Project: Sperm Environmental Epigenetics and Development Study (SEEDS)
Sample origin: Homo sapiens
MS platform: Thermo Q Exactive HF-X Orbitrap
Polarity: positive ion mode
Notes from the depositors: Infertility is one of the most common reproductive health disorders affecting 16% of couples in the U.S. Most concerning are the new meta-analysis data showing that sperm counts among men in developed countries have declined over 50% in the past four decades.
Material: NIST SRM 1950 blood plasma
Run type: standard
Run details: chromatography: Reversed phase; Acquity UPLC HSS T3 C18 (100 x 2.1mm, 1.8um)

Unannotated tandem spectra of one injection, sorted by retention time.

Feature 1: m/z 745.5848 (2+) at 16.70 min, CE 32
267.269 29
339.196 15
341.305 100
342.309 19
387.275 91
387.776 34
415.234 20
431.247 16
433.245 34
507.284 24

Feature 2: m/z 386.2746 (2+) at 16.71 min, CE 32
57.070 44
71.086 43
85.101 26
95.085 45
109.101 30
164.985 47
339.198 37
341.304 36
357.210 52
431.245 100

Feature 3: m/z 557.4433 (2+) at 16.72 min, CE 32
81.070 16
95.086 48
109.101 19
119.086 16
121.101 14
245.160 15
319.223 11
378.290 100
378.789 26
539.450 21

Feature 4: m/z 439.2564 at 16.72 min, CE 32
63.911 1
69.070 1
80.948 100
381.300 3
389.345 2
421.348 2

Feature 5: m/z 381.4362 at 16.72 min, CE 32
158.292 85
302.826 100

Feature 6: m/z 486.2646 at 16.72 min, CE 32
80.948 20
186.948 51
187.947 100
205.988 66
313.958 41
341.302 27
408.236 27
426.244 43
444.248 78
462.262 42

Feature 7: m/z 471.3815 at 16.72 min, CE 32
52.368 100
52.374 43
427.352 32

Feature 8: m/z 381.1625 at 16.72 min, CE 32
80.122 93
193.471 100

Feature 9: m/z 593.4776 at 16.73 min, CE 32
80.948 56
81.070 88
95.086 62
97.101 50
109.101 44
279.235 46
337.180 66
340.253 83
341.257 100
353.177 42

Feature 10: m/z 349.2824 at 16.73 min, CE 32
272.981 1
349.282 100

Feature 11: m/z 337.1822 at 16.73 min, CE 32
189.005 7
202.875 8
218.868 12
220.884 8
290.962 8
308.977 7
323.241 7
333.150 9
335.165 41
337.182 100

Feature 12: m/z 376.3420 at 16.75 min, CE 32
57.070 44
80.948 44
202.873 45
218.873 45
278.943 54
296.954 72
302.774 52
302.841 39
330.180 47
341.305 100

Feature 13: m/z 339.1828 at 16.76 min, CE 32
153.020 44
174.990 56
185.012 61
189.006 100
199.028 52
202.874 73
220.884 62
304.943 54
310.931 76
322.952 65

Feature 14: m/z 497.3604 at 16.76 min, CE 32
104.107 40
184.074 58
246.161 55
274.190 100

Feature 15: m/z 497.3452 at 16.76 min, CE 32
104.107 2
184.073 2
185.077 1
246.158 3
274.192 4
454.891 1
497.352 100

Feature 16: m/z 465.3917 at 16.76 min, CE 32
80.949 82
81.070 69
95.086 56
100.111 60
177.935 48
322.059 57
405.370 64
415.355 100
423.140 56

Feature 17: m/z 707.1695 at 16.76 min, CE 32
80.948 5
86.096 8
148.846 4
184.073 40
373.135 17
388.161 15
403.186 93
492.207 19
524.242 6
707.171 100

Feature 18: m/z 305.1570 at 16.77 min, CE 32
67.935 8
201.866 9
202.874 19
203.880 6
218.868 24
219.874 9
220.884 34
234.899 6
290.963 9
305.158 100

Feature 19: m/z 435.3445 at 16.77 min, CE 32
67.055 3
80.948 3
81.070 4
95.086 3
109.102 3
215.870 3
238.080 3
399.332 3
417.347 4
435.347 100

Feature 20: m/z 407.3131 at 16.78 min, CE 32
136.972 1
302.800 1
400.278 1
407.314 100

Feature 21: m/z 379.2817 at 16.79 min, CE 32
80.948 2
81.070 2
83.085 2
95.084 3
283.100 3
289.253 2
333.177 3
347.170 4
351.181 3
379.282 100

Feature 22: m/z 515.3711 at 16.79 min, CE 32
80.948 4
235.133 3
237.149 4
245.155 2
293.206 3
295.222 3
303.231 3
471.381 3
500.184 4
515.374 100

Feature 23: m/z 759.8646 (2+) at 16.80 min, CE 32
149.045 11
299.062 36
300.063 18
435.920 12
439.914 36
453.930 11
596.899 19
598.890 100
599.894 31
757.867 24

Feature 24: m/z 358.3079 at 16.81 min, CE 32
358.308 100

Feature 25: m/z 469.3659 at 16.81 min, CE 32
80.948 1
186.066 1
187.072 2
203.881 1
305.286 1
306.286 1
307.801 1
329.178 1
398.147 1
469.363 100

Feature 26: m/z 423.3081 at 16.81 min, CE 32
80.948 2
81.071 3
144.998 2
167.068 2
195.034 2
387.179 2
391.232 7
391.354 2
409.248 2
423.313 100

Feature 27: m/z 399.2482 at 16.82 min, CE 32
116.070 1
116.992 2
232.057 1
247.081 1
262.102 1
282.279 1
284.296 1
327.227 42
363.198 1
399.247 100

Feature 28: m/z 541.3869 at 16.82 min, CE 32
80.948 2
95.085 2
109.101 1
177.052 1
195.101 2
247.132 2
261.858 1
262.156 2
312.083 1
541.385 100

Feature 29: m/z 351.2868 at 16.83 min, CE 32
201.867 13
202.874 73
203.878 14
218.869 74
219.874 14
220.884 69
258.865 13
274.978 19
304.943 77
322.957 100

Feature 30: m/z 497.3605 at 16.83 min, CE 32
104.107 33
184.073 47
199.022 100
246.159 68
273.186 22
274.190 94
454.901 17

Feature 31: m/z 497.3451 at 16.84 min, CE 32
104.107 2
163.000 1
181.012 1
184.073 2
199.021 6
246.158 2
273.182 1
274.190 4
497.352 100

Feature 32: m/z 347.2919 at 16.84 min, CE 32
241.099 22
255.113 29
271.147 14
283.111 19
284.118 12
298.956 10
299.109 16
300.115 13
315.133 100
316.143 11

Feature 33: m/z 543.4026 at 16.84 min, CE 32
80.948 1
104.107 1
135.841 1
135.861 1
139.037 1
319.227 1
321.242 2
437.188 1
525.397 2
543.402 100

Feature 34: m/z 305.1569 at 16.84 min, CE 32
67.935 7
201.866 8
202.873 19
203.882 5
218.868 25
219.875 9
220.884 31
234.899 5
290.962 9
305.158 100

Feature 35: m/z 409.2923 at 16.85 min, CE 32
80.948 79
81.069 96
95.085 65
109.102 57
335.165 66
391.353 100

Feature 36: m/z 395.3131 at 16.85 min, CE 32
57.070 3
80.948 3
170.012 1
218.871 2
339.225 2
359.165 2
363.198 10
363.290 1
395.316 100

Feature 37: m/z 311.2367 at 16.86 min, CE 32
131.086 3
159.081 6
169.101 4
171.117 4
209.133 3
211.148 4
223.148 3
267.212 4
293.226 23
311.235 100

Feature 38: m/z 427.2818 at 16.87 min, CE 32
71.086 2
80.948 2
84.960 9
95.087 2
113.022 6
162.822 2
301.148 2
355.262 9
427.286 100

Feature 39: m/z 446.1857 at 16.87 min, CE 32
155.962 28
168.970 11
169.978 15
181.978 6
186.009 6
204.020 15
301.140 7
302.140 7
413.265 13
414.269 100

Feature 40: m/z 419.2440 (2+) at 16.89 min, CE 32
67.054 29
71.085 71
72.938 31
81.070 42
85.101 31
95.086 69
107.050 67
109.101 43
149.024 100
401.340 30

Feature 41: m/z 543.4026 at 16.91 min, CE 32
104.107 1
135.839 1
135.861 1
247.171 1
263.163 2
293.207 1
319.225 2
321.241 2
525.381 1
543.403 100

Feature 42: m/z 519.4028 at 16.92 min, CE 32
80.948 1
104.107 2
184.073 2
239.113 1
239.162 100
303.229 16
323.261 2
377.269 2
501.392 2
519.406 60

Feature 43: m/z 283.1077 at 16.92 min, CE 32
198.079 5
212.096 7
213.103 12
226.074 20
227.119 6
229.098 9
240.089 12
241.097 100
255.113 19
283.106 75

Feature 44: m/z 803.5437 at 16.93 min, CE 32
184.073 98
383.161 58
413.266 100

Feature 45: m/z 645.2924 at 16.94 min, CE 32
184.074 50
253.096 36
295.108 86
297.125 54
301.154 27
344.176 32
462.202 77
463.217 26
494.229 80
581.239 100

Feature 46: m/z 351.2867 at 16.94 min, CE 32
201.865 15
202.873 68
203.877 16
218.868 62
219.870 15
220.884 62
274.979 18
304.941 68
322.955 100
323.957 15

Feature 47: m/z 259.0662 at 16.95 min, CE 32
167.018 11
183.015 5
185.030 31
197.029 15
201.025 6
215.040 97
218.868 11
219.876 13
227.051 10
245.051 100

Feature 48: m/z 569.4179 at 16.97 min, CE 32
104.107 55
167.067 48
302.073 50
417.180 76
513.391 83
541.456 52
551.411 100

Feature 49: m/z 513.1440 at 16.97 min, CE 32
72.938 6
331.354 7
513.146 100

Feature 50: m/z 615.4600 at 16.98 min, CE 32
255.112 4
297.120 3
299.138 3
301.121 2
315.132 2
317.210 1
335.220 5
337.237 3
583.250 3
615.453 100

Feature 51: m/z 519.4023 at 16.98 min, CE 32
237.146 2
239.162 100
240.166 1
303.229 16
519.407 25

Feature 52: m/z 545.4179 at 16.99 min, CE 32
80.948 1
90.976 1
104.107 2
215.993 1
247.168 2
265.178 3
321.240 5
445.333 2
527.403 4
545.417 100

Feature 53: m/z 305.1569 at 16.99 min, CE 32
67.935 8
201.865 9
202.873 22
203.879 7
218.868 25
219.874 9
220.884 34
234.901 6
290.962 9
305.158 100

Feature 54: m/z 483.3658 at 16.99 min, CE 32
80.948 1
159.874 1
178.904 1
215.809 1
298.977 1
302.797 2
329.242 5
434.399 1
465.363 1
483.363 100

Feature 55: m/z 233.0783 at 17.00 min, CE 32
95.086 61
104.963 53
106.959 100
121.102 89
124.970 86
135.118 94
143.071 52
144.102 67
149.132 57
201.017 87

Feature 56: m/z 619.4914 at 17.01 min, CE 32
337.234 2
339.250 78
619.490 100

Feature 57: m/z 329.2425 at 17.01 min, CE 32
98.984 5
174.992 1
227.116 1
255.114 3
267.972 1
269.126 1
285.120 1
297.123 2
314.128 1
329.242 100

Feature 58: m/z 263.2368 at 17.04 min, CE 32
67.054 27
81.070 53
93.070 29
95.085 58
109.101 46
121.102 37
133.101 30
135.117 31
147.117 35
245.226 100

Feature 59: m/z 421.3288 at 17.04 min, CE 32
80.948 1
105.324 1
421.330 100

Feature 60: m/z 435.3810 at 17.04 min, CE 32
81.070 1
95.085 1
108.853 1
109.101 1
307.803 1
357.205 1
417.369 2
435.381 100

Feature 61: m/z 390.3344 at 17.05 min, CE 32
79.054 66
91.055 58
99.044 100
133.102 59
224.094 73
239.114 77
240.125 76
300.944 55
331.266 86
360.327 55

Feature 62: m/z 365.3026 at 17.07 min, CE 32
80.948 10
200.858 7
202.873 28
218.868 56
219.870 8
220.884 21
318.916 21
336.932 100
337.932 16
365.301 85

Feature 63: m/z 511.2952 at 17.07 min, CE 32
104.107 2
127.835 1
184.073 1
399.121 1
405.160 1
455.184 1
511.295 100

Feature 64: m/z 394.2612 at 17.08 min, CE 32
155.996 44
158.011 56
170.011 100
172.027 34
174.006 55
184.028 96
188.022 46
198.043 57
296.151 28
394.261 88

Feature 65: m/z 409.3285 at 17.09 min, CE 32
409.074 1
409.329 100

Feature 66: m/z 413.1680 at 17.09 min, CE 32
80.948 3
171.005 15
189.015 17
232.057 4
244.093 11
246.074 26
261.097 12
262.105 100
301.141 78
381.141 20

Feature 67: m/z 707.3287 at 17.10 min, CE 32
184.074 4
194.082 5
369.211 3
373.139 15
388.164 16
403.186 100
492.213 18
508.203 3
524.239 8
611.254 4

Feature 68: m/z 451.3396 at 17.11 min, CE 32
80.948 88
116.870 51
226.116 50
230.163 54
302.808 100
304.809 56

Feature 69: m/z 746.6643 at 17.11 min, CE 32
55.025 24
80.948 33
135.010 23
184.074 100
360.328 45
409.328 98

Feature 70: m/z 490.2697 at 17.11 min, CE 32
149.973 18
151.988 23
167.982 30
177.967 24
195.978 100
369.336 62
370.229 27
388.238 41
406.245 22
444.266 36

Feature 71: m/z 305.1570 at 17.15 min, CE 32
67.935 7
201.866 8
202.873 21
203.880 6
218.868 25
219.875 9
220.884 32
234.900 5
290.963 9
305.158 100

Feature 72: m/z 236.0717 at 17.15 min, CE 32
83.930 27
107.962 100
108.960 32
125.972 46
130.944 27
174.006 83
175.997 20
176.022 46
189.956 25
207.967 34

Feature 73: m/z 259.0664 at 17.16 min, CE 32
167.019 10
185.030 29
197.030 15
201.025 7
201.866 8
215.040 93
218.867 12
219.877 14
227.052 9
245.051 100

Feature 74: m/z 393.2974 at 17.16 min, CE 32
57.071 2
63.000 2
80.948 3
109.098 2
178.903 2
211.754 1
241.107 2
248.951 2
334.784 2
393.302 100

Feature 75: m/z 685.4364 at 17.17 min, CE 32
76.154 3
76.165 2
184.073 4
401.836 1
685.436 100

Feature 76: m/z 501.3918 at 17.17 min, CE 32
80.948 5
82.945 3
83.061 2
90.976 2
148.019 2
201.095 2
441.301 2
501.391 100

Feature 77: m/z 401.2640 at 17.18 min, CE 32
116.992 2
311.295 1
312.297 1
329.243 37
329.310 1
355.213 1
401.264 100

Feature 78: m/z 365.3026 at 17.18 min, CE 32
86.097 19
125.000 9
184.074 100
202.874 13
218.868 23
259.003 11
336.931 40
355.722 19
356.721 44
365.304 56

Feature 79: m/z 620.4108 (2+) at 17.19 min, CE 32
104.107 2
155.114 3
155.136 2
184.075 4
302.780 2
337.231 4
339.250 100
340.254 35
1217.835 29
1218.805 15

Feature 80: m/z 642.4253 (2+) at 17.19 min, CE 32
133.085 2
299.139 2
361.232 4
362.235 4
610.404 2
611.263 2
642.426 100
1261.871 10
1262.879 5
1263.866 2

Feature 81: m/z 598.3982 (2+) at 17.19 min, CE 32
89.060 7
133.086 13
149.587 7
319.224 17
401.265 14
405.876 8
435.923 8
453.931 12
1173.817 100
1174.785 54

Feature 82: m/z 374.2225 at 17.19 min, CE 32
155.962 16
168.035 12
171.993 16
186.009 16
190.004 36
204.021 11
338.165 19
340.178 17
342.197 70
360.207 100

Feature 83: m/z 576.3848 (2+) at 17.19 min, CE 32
97.101 2
125.096 2
133.085 2
184.074 2
189.111 2
557.458 3
558.461 2
576.379 100
1129.784 12
1130.773 6

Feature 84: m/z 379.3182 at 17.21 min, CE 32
55.879 48
85.241 43
113.020 100
126.074 45
146.255 46

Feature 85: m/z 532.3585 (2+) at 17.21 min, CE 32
80.948 1
85.101 1
89.059 1
105.034 1
113.109 1
115.852 1
133.081 1
532.358 100
1041.730 14
1042.729 8

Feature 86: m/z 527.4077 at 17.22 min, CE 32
80.948 2
90.051 1
142.997 1
159.118 1
527.401 100

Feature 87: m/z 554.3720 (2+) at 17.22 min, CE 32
105.034 18
248.080 16
251.947 15
266.094 13
268.960 13
269.957 100
396.100 71
522.241 90
523.238 15
1085.742 21

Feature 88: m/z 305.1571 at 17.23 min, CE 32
67.935 8
201.867 10
202.873 22
203.879 6
218.868 28
219.875 10
220.884 36
234.900 6
290.963 10
305.158 100

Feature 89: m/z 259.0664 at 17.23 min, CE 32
167.018 8
185.030 32
197.030 12
201.023 9
201.865 8
215.040 100
218.869 13
219.875 14
227.049 7
245.051 100

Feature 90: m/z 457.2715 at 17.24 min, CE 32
56.913 7
57.070 8
97.988 8
155.033 12
173.041 21
299.184 18
302.799 8
425.326 59
457.267 100

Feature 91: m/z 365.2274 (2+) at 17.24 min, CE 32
80.948 7
184.072 19
202.873 22
218.868 37
219.870 5
220.883 13
318.919 21
336.932 100
337.935 11
356.723 8

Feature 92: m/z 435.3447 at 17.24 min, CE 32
80.948 10
95.085 11
123.929 8
232.986 10
417.375 11
435.345 100

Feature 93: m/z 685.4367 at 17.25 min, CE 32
184.074 6
221.234 1
487.510 1
501.448 1
685.435 100

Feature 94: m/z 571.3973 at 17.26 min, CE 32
80.947 1
142.838 1
148.067 1
203.052 1
273.183 1
321.237 2
571.399 100

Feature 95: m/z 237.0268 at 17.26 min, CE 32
71.049 18
73.047 16
82.944 10
106.944 32
108.959 65
150.989 9
191.019 18
207.067 21
222.952 10
223.064 100

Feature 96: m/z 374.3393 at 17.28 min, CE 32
80.948 6
86.097 4
90.977 12
184.074 6
190.002 3
256.004 6
342.199 3
349.225 5
360.209 9
374.341 100

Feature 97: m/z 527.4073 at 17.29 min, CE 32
58.597 3
58.603 3
71.790 1
79.591 1
80.948 1
89.131 1
96.673 1
394.873 1
527.409 100

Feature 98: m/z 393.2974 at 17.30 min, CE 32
57.070 66
80.948 100
248.951 64
266.968 84
302.768 60
334.292 63

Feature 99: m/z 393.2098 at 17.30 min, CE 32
80.948 2
81.070 1
83.085 1
95.086 1
109.101 1
266.971 2
302.800 2
333.278 3
334.279 2
393.207 100

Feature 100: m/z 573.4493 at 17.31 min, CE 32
67.054 2
95.085 2
195.102 3
293.210 4
295.224 13
301.213 2
321.244 4
473.350 2
555.453 6
573.453 100

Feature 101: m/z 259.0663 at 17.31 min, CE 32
167.019 9
185.030 32
197.030 15
201.024 8
201.865 6
215.040 99
218.869 14
219.876 17
227.049 9
245.051 100

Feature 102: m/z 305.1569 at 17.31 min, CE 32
67.935 9
201.865 8
202.873 24
203.880 7
218.868 28
219.875 9
220.884 37
234.898 5
290.963 10
305.158 100

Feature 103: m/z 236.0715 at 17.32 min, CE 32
83.930 18
107.962 100
108.960 19
125.972 33
130.943 28
174.007 66
175.999 27
176.023 41
189.958 18
207.966 27

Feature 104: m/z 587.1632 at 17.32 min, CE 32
82.016 4
240.114 3
299.139 9
300.144 9
587.158 100

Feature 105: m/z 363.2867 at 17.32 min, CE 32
57.070 25
80.948 78
90.977 77
158.965 52
216.875 61
218.869 36
251.048 40
331.150 40
334.941 100
363.290 37

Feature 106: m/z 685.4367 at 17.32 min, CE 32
109.999 1
184.073 2
269.719 1
685.436 100

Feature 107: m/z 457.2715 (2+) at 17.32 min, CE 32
80.948 28
207.100 100
234.993 14
262.254 50
299.191 17
302.768 14
303.228 24
425.326 59
466.450 13
470.226 16

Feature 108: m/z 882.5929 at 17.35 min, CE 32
67.054 65
80.948 65
81.070 56
95.086 100
97.966 53
121.103 54
184.074 63
577.502 73
598.495 54
625.509 93

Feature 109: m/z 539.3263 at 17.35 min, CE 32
104.108 16
264.269 32
299.325 12
441.217 12
497.278 100
539.321 65

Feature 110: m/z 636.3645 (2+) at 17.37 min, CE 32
388.122 6
406.138 3
550.180 3
636.364 100
722.552 7
723.564 2
884.608 12
885.606 4
1249.722 42
1250.731 21

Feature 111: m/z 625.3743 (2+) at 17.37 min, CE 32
138.055 7
264.269 100
265.273 11
388.123 18
616.368 18
616.860 7
712.226 36
730.239 40
731.234 8
884.592 9

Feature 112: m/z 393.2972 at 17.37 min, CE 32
80.948 100
279.182 52
302.771 80
335.788 63

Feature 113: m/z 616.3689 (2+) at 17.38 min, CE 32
264.269 100
265.272 17
282.278 6
347.094 4
388.122 16
550.180 6
712.229 32
713.232 8
730.238 44
731.238 11

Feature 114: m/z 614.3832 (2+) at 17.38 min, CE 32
86.097 11
104.107 67
126.056 9
138.055 34
168.065 15
186.076 8
204.088 12
264.269 40
520.511 10
555.379 100

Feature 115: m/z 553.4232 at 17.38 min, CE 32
105.033 59
221.012 59
235.027 53
249.043 51
268.961 46
274.191 100
302.224 72
305.105 54
395.102 59
521.243 75

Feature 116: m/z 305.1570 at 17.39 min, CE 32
67.935 8
201.866 11
202.873 24
203.880 8
218.868 31
219.876 10
220.884 39
234.900 7
290.962 10
305.158 100

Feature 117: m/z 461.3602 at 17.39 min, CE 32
302.757 1
369.251 1
421.947 1
461.361 100

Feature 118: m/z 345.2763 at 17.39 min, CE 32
202.873 37
218.868 16
220.883 19
260.931 14
278.944 50
296.953 100
297.955 15
314.964 44
316.962 16
345.279 64
